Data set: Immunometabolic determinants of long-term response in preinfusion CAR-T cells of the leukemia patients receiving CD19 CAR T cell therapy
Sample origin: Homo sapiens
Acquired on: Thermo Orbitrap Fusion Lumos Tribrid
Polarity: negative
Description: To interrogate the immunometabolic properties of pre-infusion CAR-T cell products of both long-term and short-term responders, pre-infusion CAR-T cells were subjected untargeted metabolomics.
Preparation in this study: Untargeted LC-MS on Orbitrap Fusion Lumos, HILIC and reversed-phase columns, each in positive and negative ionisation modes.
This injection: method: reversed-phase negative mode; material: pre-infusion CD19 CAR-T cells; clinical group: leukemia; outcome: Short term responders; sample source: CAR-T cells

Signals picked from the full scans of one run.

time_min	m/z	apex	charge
1.46	162.8937	8.4e4	-
1.46	414.9246	8.0e4	-
1.46	483.8710	6.4e4	-
1.46	485.8680	6.3e4	-
1.46	480.9128	5.3e4	-
1.47	669.0483	2.8e5	1
1.47	402.9697	2.7e5	1
1.47	411.9175	2.6e5	1
1.47	412.9987	2.4e5	1
1.47	275.0888	2.1e5	-
1.47	144.9236	2.1e5	-
1.47	100.9337	1.6e5	-
1.47	163.8978	1.3e5	-
1.47	111.0201	1.2e5	-
1.47	280.0230	1.0e5	-
1.47	464.9703	1.0e5	-
1.47	129.9365	9.9e4	-
1.47	444.9363	8.5e4	-
1.47	808.2861	7.7e4	-
1.47	211.0016	7.0e4	-
1.47	699.9778	6.7e4	-
1.47	691.0300	6.0e4	-
1.47	509.8941	5.8e4	-
1.47	542.9138	5.5e4	-
1.47	420.9599	5.5e4	-
1.48	421.0063	3.2e5	1
1.48	447.8940	1.2e5	1
1.48	302.0052	9.2e4	-
1.48	531.8763	5.2e4	-
1.49	501.0703	3.9e5	1
1.49	202.1026	2.7e5	-
1.49	136.8919	2.4e5	-
1.49	569.0577	1.5e5	1
1.49	135.8949	8.1e4	-
1.49	559.0288	7.5e4	-
1.49	599.0469	6.5e4	-
1.49	469.8762	6.1e4	-
1.49	637.0454	5.6e4	-
1.49	537.0469	5.5e4	-
1.49	330.9460	5.2e4	-
1.50	284.9637	2.6e5	-
1.50	400.1399	1.3e5	-
1.50	323.0468	1.3e5	-
1.50	288.9584	1.1e5	-
1.50	242.0786	8.7e4	-
1.50	343.1442	7.6e4	-
1.50	310.9873	6.9e4	-
1.50	261.0127	6.6e4	-
1.50	406.1272	6.3e4	-
1.50	462.1619	6.2e4	-
1.50	246.9926	6.2e4	-
1.50	336.1309	6.1e4	-
1.50	626.1993	5.9e4	-
1.50	160.8929	5.7e4	-
1.50	367.0750	5.6e4	-
1.51	123.9466	4.0e5	-
1.51	270.0524	3.9e5	1
1.51	269.0446	3.8e5	-
1.51	207.0439	3.5e5	-
1.51	394.1739	3.3e5	1
1.51	114.9341	3.2e5	-
1.51	141.9127	3.1e5	-
1.51	286.9608	2.5e5	-
1.51	155.0465	2.4e5	-
1.51	225.0546	2.3e5	-
1.51	259.0158	2.0e5	-
1.51	351.1768	1.8e5	-
1.51	427.2920	1.7e5	-
1.51	473.2976	1.6e5	-
1.51	260.0235	1.4e5	-
1.51	338.1396	1.4e5	-
1.51	304.1786	1.4e5	-
1.51	416.1560	1.3e5	-
1.51	613.1408	1.3e5	1
1.51	420.0989	1.3e5	1
1.51	250.9839	1.2e5	-
1.51	215.0256	1.1e5	-
1.51	341.1478	1.1e5	-
1.51	321.0163	9.7e4	-
1.51	315.0504	9.3e4	-
1.51	224.0468	7.6e4	-
1.51	408.9627	7.1e4	-
1.51	302.1628	6.9e4	-
1.51	123.9021	6.5e4	-
1.51	257.0213	6.2e4	-
1.51	353.1724	6.1e4	-
1.51	346.1734	5.7e4	-
1.51	511.1016	5.5e4	-
1.51	403.0518	5.5e4	-
1.51	419.1645	5.3e4	-
1.51	211.0388	5.3e4	-
1.52	115.9209	3.7e5	1
1.52	248.9871	1.8e5	-
1.52	122.8943	1.6e5	-
1.52	216.8539	1.6e5	1
1.52	132.9236	1.4e5	-
1.52	124.1221	1.2e5	-
1.52	143.9098	1.0e5	-
1.52	103.9203	8.7e4	-
1.52	252.0741	8.5e4	-
1.52	278.0604	5.4e4	-
1.53	504.0828	8.3e4	-
1.53	340.9748	5.2e4	-
1.54	135.9021	2.4e5	-
1.54	190.8889	5.7e4	-
1.55	431.9775	5.2e4	-
1.56	209.8335	2.8e5	-
1.57	213.9185	8.1e4	-
1.58	201.8035	1.2e5	-
1.58	161.8500	1.1e5	-
1.58	180.9733	9.3e4	-
1.58	181.8378	5.8e4	-
1.58	309.8798	5.4e4	-
1.59	309.9011	3.1e5	-
1.59	285.8530	2.7e5	-
1.59	384.9354	1.9e5	-
1.59	429.8597	1.7e5	-
1.59	333.8774	1.3e5	-
1.59	271.8318	1.2e5	-
1.59	361.8725	1.1e5	1
1.59	163.8470	1.0e5	-
1.59	355.8377	9.6e4	-
1.59	255.8610	9.4e4	-
1.59	275.9185	8.8e4	-
1.59	411.8935	8.3e4	-
1.59	371.9009	8.3e4	-
1.59	257.8578	8.2e4	-
1.59	342.8251	8.2e4	-
1.59	439.8885	8.1e4	-
1.59	520.9097	6.7e4	-
1.59	152.9782	6.5e4	-
1.59	279.8181	6.0e4	-
1.59	410.8126	5.7e4	-
1.59	349.8480	5.4e4	-
1.59	287.8502	5.3e4	-
1.60	231.8849	1.6e5	-
1.60	420.8414	1.1e5	-
1.60	303.9137	1.1e5	-
1.60	293.8848	7.0e4	-
1.60	335.8742	5.4e4	-
1.60	329.8386	5.3e4	-
1.60	265.8900	5.3e4	-
1.60	239.9029	5.1e4	-
1.61	482.0314	3.0e5	1
1.61	212.9108	2.4e5	-
1.61	540.0545	1.0e5	-
1.61	523.9737	5.1e4	-
1.62	485.9743	3.9e5	1
1.62	460.0495	3.7e5	-
1.62	768.0138	2.9e5	1
1.62	443.9870	2.7e5	-
1.62	202.0474	2.7e5	-
1.62	782.0090	2.6e5	1
1.62	201.3522	2.4e5	-
1.62	436.0517	2.2e5	-
1.62	773.0614	1.9e5	1
1.62	178.2909	1.8e5	-
1.62	815.0276	1.8e5	1
1.62	470.9213	1.8e5	1
1.62	737.0837	1.7e5	1
1.62	437.9517	1.6e5	-
1.62	472.0030	1.3e5	-
1.62	749.0402	1.2e5	-
1.62	670.0932	1.2e5	-
1.62	506.8984	1.1e5	-
1.62	201.0718	1.0e5	-
1.62	730.5676	9.7e4	-
1.62	467.9636	9.7e4	-
1.62	490.9788	9.2e4	-
1.62	440.9793	8.8e4	-
1.62	580.9488	8.8e4	-
1.62	791.0966	8.6e4	-
1.62	835.0609	8.5e4	-
1.62	844.0103	8.4e4	1
1.62	431.0340	8.1e4	-
1.62	789.9961	7.3e4	-
1.62	430.0184	7.0e4	-
1.62	489.9717	6.1e4	-
1.62	629.8888	5.9e4	-
1.63	202.4750	4.2e5	3
1.63	1062.1666	3.3e5	1
1.63	202.1023	2.9e5	-
1.63	202.1056	2.3e5	-
1.63	201.6818	2.2e5	-
1.63	368.0382	2.0e5	-
1.63	1084.1487	1.5e5	-
1.63	793.0453	1.4e5	-
1.63	442.9780	1.3e5	-
1.63	1093.0963	1.2e5	1
1.63	719.5764	1.2e5	-
1.63	561.9012	1.2e5	-
1.63	813.0788	1.2e5	-
1.63	508.8947	1.2e5	-
1.63	356.0902	1.1e5	-
1.63	783.0896	1.1e5	-
1.63	803.9906	1.1e5	-
1.63	545.9065	9.8e4	-
1.63	458.0336	8.9e4	-
1.63	449.9772	8.8e4	-
1.63	544.8990	8.7e4	-
1.63	542.9507	8.1e4	1
1.63	572.5005	7.9e4	-
1.63	532.9218	7.4e4	-
1.63	795.0464	7.2e4	-
1.63	346.9434	6.5e4	-
1.63	547.9084	5.2e4	-
1.63	534.9183	5.2e4	-
1.64	134.8948	4.2e5	-
1.64	502.9321	1.7e5	1
1.64	136.8919	1.3e5	-
1.64	436.0259	1.2e5	-
1.64	480.9499	1.1e5	-
1.64	516.9040	9.9e4	-
1.64	534.8696	6.8e4	-
1.64	116.0355	6.4e4	-
1.64	565.9406	6.2e4	-
1.64	570.9198	6.2e4	-
1.64	510.8928	5.6e4	-
1.65	201.6858	4.0e5	-
1.65	115.9209	1.9e5	-
1.65	496.9450	1.2e5	1
1.65	122.0249	1.0e5	-
1.65	439.9488	7.2e4	-
1.65	504.0132	6.0e4	-
1.65	492.9030	5.6e4	-
1.65	135.8949	5.1e4	-
1.66	731.0974	2.9e5	1
1.66	762.0277	9.9e4	-
1.66	528.9556	7.5e4	-
1.66	518.9266	6.2e4	-
1.66	155.0466	5.6e4	-
1.67	114.9343	3.2e5	-
1.67	460.9686	1.8e5	-
1.67	725.1105	1.7e5	-
1.67	506.9738	1.5e5	-
1.67	452.0207	6.6e4	-
1.67	460.0284	5.7e4	-
1.67	422.0076	5.6e4	-
1.68	125.8733	3.8e5	-
1.68	458.0703	1.8e5	-
1.68	420.0101	1.5e5	-
1.68	510.9815	1.0e5	-
1.68	482.0105	1.0e5	-
1.68	501.9695	8.9e4	-
1.68	441.9921	6.0e4	-
1.69	488.9995	2.1e5	1
1.69	504.9947	1.3e5	1
1.69	172.9474	6.0e4	-
1.69	526.9758	5.5e4	-
1.70	201.0400	3.7e5	-
1.70	146.9833	2.7e5	-
1.70	259.8719	1.3e5	-
1.70	257.8194	1.3e5	-
1.70	187.9781	7.5e4	-
1.71	188.9497	2.4e5	-
1.71	208.9831	1.7e5	-
1.71	178.9207	1.6e5	-
1.71	239.9131	1.5e5	-
1.71	144.9596	1.1e5	-
1.71	173.9629	9.9e4	-
1.71	228.9424	9.3e4	-
1.71	148.9803	8.2e4	-
1.71	189.9576	7.4e4	-
1.71	241.7935	6.4e4	-
1.71	141.9127	6.3e4	-
1.71	190.9498	5.8e4	-
1.71	232.9755	5.6e4	-
1.71	229.9724	5.4e4	-
1.71	367.9429	5.4e4	-
1.71	588.0756	5.2e4	-
1.71	186.8657	5.2e4	-
1.72	217.8833	9.0e4	-
1.72	225.9154	8.8e4	-
1.72	259.8164	5.7e4	-
1.72	169.8997	5.5e4	-
1.72	218.9822	5.3e4	-
1.73	223.9182	2.5e5	-
1.73	211.8939	5.7e4	-
1.74	159.8603	2.9e5	-
1.74	112.9994	2.2e5	-
1.74	255.8224	1.3e5	-
1.74	422.8958	5.7e4	-
1.76	174.0410	2.2e5	-
1.76	350.8749	6.9e4	-
1.80	129.8674	5.4e4	-
1.82	127.8704	3.3e5	-
1.83	369.0221	1.3e5	-
1.83	129.9365	1.2e5	-
1.83	445.9573	7.5e4	-
1.83	116.9335	6.3e4	-
1.83	229.8745	6.2e4	-
1.83	452.0207	5.2e4	-
1.84	160.8423	2.4e5	-
1.84	162.8394	2.3e5	-
1.84	163.8977	1.2e5	-
1.84	446.9651	9.1e4	-
1.84	193.8161	7.5e4	-
1.84	179.9365	6.6e4	-
1.84	213.8733	5.8e4	-
1.85	528.9555	5.8e4	-
1.88	187.8738	9.8e4	-
1.88	177.8451	6.6e4	-
1.89	261.8511	3.1e5	-
1.89	227.8945	2.5e5	-
1.89	241.8923	2.4e5	-
1.89	233.9310	1.7e5	-
1.89	163.8472	1.4e5	-
1.89	342.8253	1.0e5	-
1.89	219.8457	7.8e4	-
1.89	201.6815	7.8e4	-
1.89	164.8364	7.1e4	-
1.89	410.8128	6.5e4	-
1.89	203.8431	6.4e4	-
1.89	378.7788	5.7e4	-
1.89	194.9249	5.5e4	-
1.89	165.8441	5.1e4	-
1.90	161.8501	1.4e5	-
1.90	119.9077	1.2e5	-
1.90	328.0589	7.7e4	-
1.90	189.8707	6.7e4	-
1.90	102.9489	6.1e4	-
1.90	136.8947	5.8e4	-
1.90	488.8290	5.8e4	-
1.91	147.0301	5.4e4	-
1.92	420.8415	1.5e5	-
1.93	352.8540	3.5e5	-
1.93	135.9022	2.5e5	-
1.93	236.9292	1.2e5	-
1.93	329.8388	7.2e4	-
1.93	179.8416	6.5e4	-
1.93	223.9021	6.0e4	-
1.94	239.9031	1.0e5	-
1.94	126.8811	5.7e4	-
1.95	209.8335	4.2e5	-
1.95	118.9270	1.9e5	-
1.95	307.8563	1.4e5	-
1.95	219.8627	1.1e5	-
1.95	199.9006	8.9e4	-
1.95	309.8568	8.7e4	-
1.95	101.9412	7.0e4	-
1.95	285.9089	5.2e4	-
1.96	112.9995	2.3e5	-
1.96	116.9324	1.6e5	-
1.96	192.9294	1.2e5	-
1.96	129.9366	1.2e5	-
1.96	116.9243	5.7e4	-
1.97	173.9264	1.6e5	-
1.98	506.8725	1.1e5	-
1.99	438.8852	2.0e5	1
1.99	153.8689	1.1e5	-
1.99	350.9052	9.6e4	-
2.00	361.9502	2.9e5	-
2.00	112.0153	2.4e5	-
2.00	122.8944	1.4e5	-
2.00	271.9545	9.1e4	-
2.00	321.9076	8.1e4	-
2.00	383.8591	5.8e4	-
2.01	247.9569	3.1e5	2
2.01	316.9527	3.0e5	-
2.01	393.8878	2.7e5	-
2.01	202.0553	2.5e5	-
2.01	285.9307	2.4e5	-
2.01	518.9030	2.4e5	1
2.01	487.9735	2.0e5	1
2.01	202.4761	1.4e5	-
2.01	319.9105	1.3e5	-
2.01	253.0041	1.1e5	-
2.01	296.9705	9.9e4	-
2.01	532.8979	9.6e4	1
2.01	457.0443	7.8e4	-
2.01	201.3516	7.4e4	-
2.01	513.0053	7.3e4	-
2.01	494.9259	6.6e4	-
2.01	160.9850	6.4e4	-
2.01	736.9378	5.7e4	-
2.01	349.8976	5.7e4	-
2.01	135.8952	5.2e4	-
2.01	246.9594	5.1e4	-
2.02	112.0154	3.9e5	-
2.02	435.0620	3.2e5	1
2.02	165.9877	3.1e5	-
2.02	442.0144	2.9e5	1
2.02	123.9467	2.7e5	-
2.02	177.0349	2.5e5	-
2.02	345.9342	2.4e5	-
2.02	217.0272	2.4e5	-
2.02	443.0033	2.3e5	-
2.02	201.6857	2.3e5	-
2.02	202.0994	2.0e5	-
2.02	447.0178	2.0e5	1
2.02	692.9739	2.0e5	1
2.02	144.9906	1.8e5	-
2.02	662.0445	1.7e5	1
2.02	543.9350	1.6e5	1
2.02	176.0286	1.5e5	-
2.02	684.0260	1.5e5	-
2.02	132.0386	1.4e5	-
2.02	189.9808	1.3e5	-
2.02	292.0135	1.3e5	-
2.02	159.9772	1.3e5	-
